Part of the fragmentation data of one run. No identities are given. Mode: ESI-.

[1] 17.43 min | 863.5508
m/z 60.9988; int 919 / m/z 61.9851; int 378 / m/z 213.0139; int 999 / m/z 217.9107; int 423 / m/z 564.1623; int 456

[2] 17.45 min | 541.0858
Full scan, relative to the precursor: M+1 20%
m/z 55.0340; int 22 / m/z 61.0004; int 36 / m/z 61.0036; int 34 / m/z 78.9417; int 22 / m/z 195.0238; int 93 / m/z 213.0140; int 711 / m/z 215.0489; int 43 / m/z 215.0884; int 80 / m/z 231.0251; int 27 / m/z 257.0044; int 51 / m/z 266.2107; int 30 / m/z 472.9273; int 29 / m/z 497.0956; int 999

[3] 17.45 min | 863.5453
m/z 112.9346; int 285 / m/z 163.9555; int 389 / m/z 213.0140; int 999 / m/z 218.9395; int 884 / m/z 395.4598; int 315 / m/z 427.3159; int 340

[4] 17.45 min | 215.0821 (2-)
m/z 60.9994; int 182 / m/z 61.0025; int 191 / m/z 77.8110; int 150 / m/z 116.9936; int 134 / m/z 125.8726; int 275 / m/z 128.9952; int 152 / m/z 166.9922; int 586 / m/z 192.7262; int 146 / m/z 194.9867; int 999 / m/z 195.0059; int 226 / m/z 218.9337; int 136

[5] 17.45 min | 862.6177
m/z 213.0137; int 999 / m/z 218.9225; int 873 / m/z 218.9432; int 699 / m/z 498.4053; int 451

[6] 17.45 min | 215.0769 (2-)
m/z 60.6455; int 190 / m/z 70.4160; int 136 / m/z 94.3620; int 154 / m/z 99.0451; int 153 / m/z 113.2191; int 142 / m/z 116.9955; int 192 / m/z 119.7111; int 161 / m/z 122.0966; int 150 / m/z 125.8722; int 366 / m/z 128.9953; int 321 / m/z 147.2876; int 133 / m/z 153.1272; int 211 / m/z 166.9923; int 499 / m/z 175.0012; int 169 / m/z 194.9873; int 999 / m/z 195.0063; int 343 / m/z 218.9214; int 408

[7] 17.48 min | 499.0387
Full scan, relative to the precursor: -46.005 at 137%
m/z 61.0106; int 211 / m/z 132.9342; int 109 / m/z 213.0137; int 231 / m/z 255.2323; int 155 / m/z 302.1867; int 366 / m/z 434.4660; int 110 / m/z 453.0325; int 999 / m/z 454.9914; int 97

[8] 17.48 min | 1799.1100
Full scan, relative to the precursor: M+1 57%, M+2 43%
m/z 137.6114; int 377 / m/z 140.3936; int 327 / m/z 157.4704; int 309 / m/z 158.9249; int 999 / m/z 200.1882; int 358 / m/z 254.7804; int 457 / m/z 410.0732; int 373 / m/z 703.5767; int 369 / m/z 1799.1064; int 602

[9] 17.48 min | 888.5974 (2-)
m/z 188.5329; int 283 / m/z 227.2017; int 999 / m/z 623.1545; int 253 / m/z 652.3857; int 357 / m/z 773.4371; int 281 / m/z 888.5980; int 406

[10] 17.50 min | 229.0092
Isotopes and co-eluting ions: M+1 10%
m/z 229.0090; int 999

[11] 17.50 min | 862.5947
m/z 108.0824; int 373 / m/z 208.8049; int 406 / m/z 213.0149; int 999

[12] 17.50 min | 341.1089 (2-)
m/z 59.0127; int 484 / m/z 60.7122; int 128 / m/z 63.5305; int 111 / m/z 71.0126; int 388 / m/z 80.1482; int 106 / m/z 80.3041; int 106 / m/z 88.9960; int 101 / m/z 89.0232; int 999 / m/z 101.0231; int 344 / m/z 113.0234; int 150 / m/z 119.0341; int 328 / m/z 179.0561; int 158 / m/z 217.2116; int 414 / m/z 233.8843; int 118 / m/z 241.5863; int 137 / m/z 254.9860; int 146 / m/z 280.9861; int 129 / m/z 285.2309; int 100 / m/z 290.9887; int 110 / m/z 300.9889; int 313 / m/z 302.8612; int 100 / m/z 320.9961; int 125 / m/z 341.1118; int 168

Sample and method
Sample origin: Mus musculus
Acquired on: Thermo Q Exactive HF-X Orbitrap
Preparation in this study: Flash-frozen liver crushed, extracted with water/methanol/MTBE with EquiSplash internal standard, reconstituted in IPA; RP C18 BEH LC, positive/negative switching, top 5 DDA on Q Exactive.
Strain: C57BL/6J
Material: liver
Genotype: p53 K316P mutant
Extract: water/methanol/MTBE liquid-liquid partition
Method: reversed phase C18 lipidomics, positive/negative switching
Project: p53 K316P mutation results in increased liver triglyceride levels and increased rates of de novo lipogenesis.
